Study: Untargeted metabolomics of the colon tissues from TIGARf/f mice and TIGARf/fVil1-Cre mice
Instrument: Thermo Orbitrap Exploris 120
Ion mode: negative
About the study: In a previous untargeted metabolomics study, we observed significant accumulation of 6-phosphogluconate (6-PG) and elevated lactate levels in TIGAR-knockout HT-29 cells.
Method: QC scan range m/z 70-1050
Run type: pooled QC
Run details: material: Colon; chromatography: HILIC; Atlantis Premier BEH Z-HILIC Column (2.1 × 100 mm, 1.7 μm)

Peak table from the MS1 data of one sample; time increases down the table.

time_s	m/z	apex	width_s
81	211.8826	7.6e4	14
81	135.0201	2.3e4	29
82	146.9736	3.6e4	9
82	91.0300	2.7e4	4
83	599.3201	4.8e4	18
83	619.2889	3.2e4	12
83	525.3025	2.6e4	15
83	276.1718	2.5e4	20
84	405.0055	3.0e4	2
84	82.0297	2.4e4	5
84	121.0350	2.4e4	14
84	325.0653	1.9e5	2
84	347.0465	1.7e5	2
84	98.9490	1.4e5	77
84	328.0398	1.3e5	3
84	112.9856	1.2e5	134
84	152.0353	9.2e4	2
84	432.0248	6.0e4	2
84	301.0207	5.8e4	2
84	350.0212	4.7e4	2
84	140.0353	4.7e4	2
84	323.0029	3.2e4	3
84	410.0426	3.0e4	2
84	363.0207	3.0e4	2
85	110.0248	1.8e5	3
85	429.0499	9.0e4	3
85	153.0305	6.3e4	3
85	407.0686	3.6e4	2
85	78.9189	3.3e4	7
85	600.3236	2.8e4	14
85	93.0206	2.0e5	15
85	84.0284	2.2e4	19
86	217.0342	1.1e5	2
86	299.9494	9.9e4	2
86	241.9908	7.0e4	3
86	192.9898	6.8e4	2
86	326.9686	4.2e4	2
86	384.0019	2.9e4	2
86	312.9490	2.6e4	1
86	188.0718	2.5e4	2
86	323.9937	1.4e5	3
86	239.0162	1.4e5	2
86	296.9748	1.3e5	2
86	157.0131	9.8e4	2
86	92.0254	9.7e4	3
86	405.9963	7.9e4	2
86	381.0274	7.4e4	2
86	217.0216	6.9e4	2
86	408.9710	5.0e4	2
86	298.9718	4.6e4	2
86	336.9933	4.3e4	2
86	214.9717	4.3e4	2
86	272.9304	3.9e4	2
86	299.0252	3.8e4	2
86	134.0234	3.7e4	2
86	136.0279	3.6e4	3
86	381.9519	3.6e4	2
86	403.0219	3.2e4	2
86	301.9466	2.6e4	2
86	135.8948	2.5e4	15
86	91.0301	2.4e4	5
86	384.9276	2.4e4	2
86	116.0255	2.3e4	16
87	234.9814	3.4e4	9
88	571.2889	3.5e4	14
88	116.9725	1.4e5	21
88	121.0295	1.3e5	3
88	159.1027	2.3e4	9
89	128.0353	1.6e5	15
89	202.0723	1.2e5	3
89	112.0405	7.0e4	3
89	238.0489	2.7e4	2
90	392.9752	6.2e4	92
90	146.9583	2.8e4	16
91	93.0206	1.9e5	14
91	364.9783	3.1e4	9
92	112.9225	6.4e4	10
92	271.1916	2.8e4	5
92	440.9487	2.7e4	7
93	204.9245	6.6e4	71
93	102.0098	2.6e4	22
93	146.9582	2.7e4	8
94	206.9216	2.4e4	8
94	131.0714	9.1e4	3
94	209.0455	3.1e4	11
94	91.0301	2.9e4	10
96	286.9277	2.7e4	23
96	117.0557	7.3e4	5
96	395.9492	3.0e4	19
97	245.8948	4.4e4	3
97	289.9024	3.0e4	10
97	398.9236	2.7e4	5
97	198.9042	2.2e4	7
98	87.0451	8.4e4	3
98	556.9810	2.6e4	62
99	146.9583	2.7e4	8
101	128.0353	1.8e5	11
101	173.0091	5.4e4	8
101	226.9965	5.0e4	8
101	142.9986	4.5e4	10
101	474.9779	2.7e4	17
101	258.9838	2.3e4	6
101	254.0154	3.0e4	11
101	146.9733	2.9e4	2
102	116.9725	1.5e5	14
102	135.0200	2.3e4	3
102	101.0608	1.4e5	64
102	99.0087	3.4e4	13
103	129.0193	2.9e4	6
103	129.0557	7.1e4	4
104	139.8970	2.5e4	6
104	113.0357	2.3e4	16
106	118.9695	6.1e4	46
106	94.9806	4.3e4	109
106	146.0247	2.3e4	21
107	116.9725	1.5e5	7
108	529.0374	2.5e4	32
108	100.9461	5.3e4	112
108	94.9251	4.4e4	64
109	287.9940	2.4e4	8
109	483.0015	2.3e4	33
109	325.0416	9.8e4	2
109	152.0234	8.6e4	3
109	123.9021	8.2e4	101
109	337.0142	6.5e4	3
109	339.9882	4.3e4	2
109	208.9851	2.4e4	5
109	128.0353	1.8e5	25
109	250.9513	1.4e5	2
109	150.0183	6.8e4	3
109	255.0112	3.6e4	2
109	341.9112	2.5e4	59
110	93.0206	2.0e5	16
110	165.0557	2.6e4	2
110	180.0330	3.3e4	3
110	146.9580	2.8e4	5
111	115.9207	2.3e4	11
111	163.0182	1.7e5	2
111	136.0074	1.3e5	2
111	87.0451	9.0e4	4
111	247.9957	6.6e4	2
111	91.0301	3.2e4	7
111	116.0353	2.6e4	21
112	257.1758	5.6e4	4
112	213.1496	2.3e4	43
112	211.8826	6.5e4	51
112	316.9790	2.5e4	21
114	146.9582	3.2e4	6
114	371.9046	2.3e4	21
114	417.1186	5.4e4	3
115	283.0683	2.4e4	2
116	199.0588	9.7e4	3
117	338.9367	2.4e4	30
118	755.4129	2.2e4	6
118	87.0087	1.1e5	5
119	431.0796	1.4e5	3
119	513.0836	8.4e4	3
119	595.0859	5.9e4	3
119	516.0572	4.6e4	2
119	598.0602	4.6e4	3
119	680.0615	4.1e4	2
119	437.0284	3.9e4	2
119	327.0293	3.8e4	2
119	489.0384	3.0e4	2
119	434.0536	2.9e4	3
119	368.0246	2.9e4	2
119	529.0575	2.6e4	2
119	330.0689	2.5e4	2
119	407.0348	2.5e4	2
119	325.0321	1.2e5	3
119	135.0311	8.7e4	3
119	677.0881	3.9e4	3
119	171.9864	3.2e4	3
119	166.0544	2.3e4	4
119	410.0092	2.3e4	3
119	184.9843	2.5e4	15
120	91.0299	2.7e4	5
121	313.9467	2.6e4	10
121	93.0206	2.1e5	2
122	306.0765	3.4e4	7
122	276.1717	2.3e4	18
123	93.0206	2.1e5	5
123	116.9725	1.8e5	11
123	524.2435	9.6e4	5
123	101.9809	3.0e4	28
123	301.9805	2.3e4	4
123	522.9518	2.3e4	9
124	186.0077	2.5e4	39
124	91.0300	3.3e4	4
125	525.2470	3.3e4	5
125	483.0016	2.4e4	4
126	399.9795	2.4e4	18
126	165.0557	3.8e4	4
127	116.9725	1.8e5	10
127	407.0192	2.3e4	13
128	117.0557	6.0e4	3
129	114.9205	3.1e4	12
129	93.0206	1.9e5	4
130	121.9441	1.4e5	65
130	147.0452	7.4e4	3
